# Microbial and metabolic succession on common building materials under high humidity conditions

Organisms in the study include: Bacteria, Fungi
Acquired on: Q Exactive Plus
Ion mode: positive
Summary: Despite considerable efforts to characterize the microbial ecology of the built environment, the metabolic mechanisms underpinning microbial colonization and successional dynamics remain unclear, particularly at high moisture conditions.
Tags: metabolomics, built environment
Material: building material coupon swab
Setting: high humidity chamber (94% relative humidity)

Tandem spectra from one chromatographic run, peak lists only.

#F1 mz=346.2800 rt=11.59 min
75.027 100
76.026 3
93.037 29
117.073 33
230.211 5
242.230 4
286.219 54
287.222 8
304.229 86
305.232 12

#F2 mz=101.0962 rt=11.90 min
58.066 22
59.061 100
60.045 9
74.097 42

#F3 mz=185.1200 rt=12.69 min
69.045 39
75.027 40
90.024 3
93.037 14
143.063 100
167.099 68
168.821 3
169.078 4

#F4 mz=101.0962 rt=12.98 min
58.066 19
59.061 100
74.097 16
90.023 15

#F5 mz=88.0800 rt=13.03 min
58.066 49
58.891 42
60.081 67
63.925 54
66.948 40
68.922 42
70.066 100
72.045 88

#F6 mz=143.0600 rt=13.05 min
63.886 3
69.045 54
75.023 3
75.027 21
93.037 3
143.063 100

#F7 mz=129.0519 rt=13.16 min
54.941 39
88.112 68
89.060 100
113.940 58
129.052 52

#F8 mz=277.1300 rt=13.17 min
57.963 3
72.919 3
98.008 3
105.019 4
113.931 3
114.091 6
115.039 21
129.018 19
133.049 6
157.049 100
207.069 5

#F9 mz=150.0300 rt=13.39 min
59.050 52
73.065 100
89.060 10
144.997 7

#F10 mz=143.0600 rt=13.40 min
53.002 3
69.045 43
75.027 16
93.037 6
136.120 4
143.063 100

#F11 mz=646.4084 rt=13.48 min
75.898 7
83.939 7
127.936 7
206.824 9
292.838 10
301.140 100
368.260 72

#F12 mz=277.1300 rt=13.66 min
115.039 19
129.018 20
133.050 7
140.839 4
157.049 100
164.967 4
175.009 5
261.023 4

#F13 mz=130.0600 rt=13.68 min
57.071 26
74.097 47
88.112 100
89.060 38

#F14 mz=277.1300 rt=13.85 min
90.024 3
105.018 3
111.008 2
111.084 2
114.091 3
115.039 15
129.018 16
133.049 9
139.002 3
157.049 100
158.052 3
188.184 2
220.839 2

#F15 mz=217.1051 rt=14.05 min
51.897 1
69.070 10
77.069 2
80.948 2
83.049 2
101.060 2
111.044 8
111.117 3
155.070 21
173.080 19
217.104 100

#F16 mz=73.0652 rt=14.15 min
50.293 29
64.863 33
73.065 100

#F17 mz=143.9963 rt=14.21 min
56.966 14
61.008 7
62.930 2
70.013 42
79.018 100
80.016 2
81.015 3
84.960 31
88.023 47
100.112 3
102.971 3
103.956 12
121.966 10

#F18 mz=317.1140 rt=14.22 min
84.960 28
152.916 9
178.896 40
190.896 27
196.907 45
206.890 49
208.906 57
214.918 27
224.901 36
226.916 31
234.884 44
247.151 7
252.896 100
270.905 15

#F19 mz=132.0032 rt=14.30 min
72.938 6
78.999 7
79.018 3
79.997 3
88.005 100
89.002 40
97.010 49
98.007 20
98.961 7
100.014 4
113.964 7
115.964 91
116.973 4
117.959 36

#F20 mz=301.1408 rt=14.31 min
84.960 9
190.916 6
208.926 8
208.954 7
218.910 31
218.940 9
219.897 54
236.879 8
236.921 41
236.949 21
237.908 100
254.931 7
255.882 6
301.139 39

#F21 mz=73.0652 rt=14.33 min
56.008 11
56.050 20
56.502 11
62.691 13
73.065 100

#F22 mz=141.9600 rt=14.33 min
56.966 14
59.931 3
61.008 4
70.013 33
79.018 100
88.024 60
95.086 5
100.957 22
102.013 23
113.964 4
118.967 29
120.024 30
125.024 4
141.959 8

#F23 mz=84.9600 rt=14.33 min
56.042 13
56.965 100
60.932 13
67.055 22
84.960 64

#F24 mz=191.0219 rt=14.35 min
59.050 19
105.963 14
110.009 6
113.964 7
119.049 6
125.964 19
126.972 13
131.951 7
137.964 8
149.023 100
149.961 6
150.027 14
154.966 14
172.977 10

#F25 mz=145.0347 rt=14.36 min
62.930 4
67.935 3
78.998 4
81.015 4
84.960 5
85.946 7
97.008 4
100.112 19
103.956 25
104.009 28
108.962 2
121.966 15
122.019 100
126.972 19

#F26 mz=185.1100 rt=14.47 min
84.960 100
98.962 10
99.969 30
102.970 5
114.956 13
115.964 14
116.972 9
117.980 54
125.986 28
139.988 7
143.063 9
143.958 18
143.997 7
161.969 9

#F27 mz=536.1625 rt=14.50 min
73.047 14
149.044 49
167.056 14
220.858 6
225.067 6
281.050 35
299.061 100
300.062 12
302.822 7
320.207 7
320.833 10
344.976 30
423.667 7
432.408 7

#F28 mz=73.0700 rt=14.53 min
52.171 86
53.415 93
55.055 100
63.987 84
70.838 96

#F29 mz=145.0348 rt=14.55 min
62.930 4
67.935 3
78.997 4
84.960 5
85.946 6
97.008 3
100.112 12
103.956 17
104.009 32
108.962 2
121.966 12
122.019 100
126.972 14

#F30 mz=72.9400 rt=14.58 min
54.404 74
60.264 71
63.867 91
65.663 100

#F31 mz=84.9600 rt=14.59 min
56.965 100
67.017 80
67.055 23
84.960 29

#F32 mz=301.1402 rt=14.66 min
95.049 6
206.888 24
208.884 27
218.868 23
219.898 50
224.900 7
226.893 9
231.019 7
236.878 58
236.921 10
237.907 100
254.888 35
255.917 10
301.140 62

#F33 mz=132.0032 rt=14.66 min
60.045 2
72.938 100
73.065 4
88.005 33
89.002 15
90.948 26
97.010 18
98.007 7
113.964 76
115.964 32
117.959 13

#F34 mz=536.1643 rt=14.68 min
73.047 6
91.058 6
149.044 40
167.056 13
221.083 6
281.050 39
299.060 100
300.060 7
344.975 12
396.190 6
455.739 7

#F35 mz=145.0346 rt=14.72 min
62.930 3
78.997 5
84.960 5
85.946 4
97.008 3
100.112 9
103.956 13
104.009 23
121.966 9
122.019 100
126.972 9

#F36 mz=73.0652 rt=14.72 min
55.708 5
56.050 7
60.859 5
67.538 5
73.065 100

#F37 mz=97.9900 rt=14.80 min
56.965 53
58.066 2
70.942 2
71.050 3
72.938 45
77.999 4
79.018 3
81.070 8
86.007 4
87.004 100
90.948 23
96.010 9

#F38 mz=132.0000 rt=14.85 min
60.045 3
72.938 100
73.065 8
88.005 26
89.002 11
90.948 23
97.010 13
98.007 6
113.964 74
114.091 2
115.964 24
117.959 10

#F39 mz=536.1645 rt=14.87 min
73.047 10
92.112 6
122.830 6
134.028 6
148.813 6
149.044 42
167.056 26
242.171 6
281.051 32
299.060 100
300.061 14
344.974 28
403.817 7
455.389 7

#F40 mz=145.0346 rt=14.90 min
62.929 2
78.997 5
81.070 3
84.960 6
85.946 5
97.008 2
99.044 3
100.112 12
103.956 12
104.009 30
121.966 7
122.019 100
126.972 10

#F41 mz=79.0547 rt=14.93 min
50.638 6
51.584 5
56.965 100
58.505 8
61.011 26
61.698 5
63.998 64
66.151 6
73.055 5
79.055 8
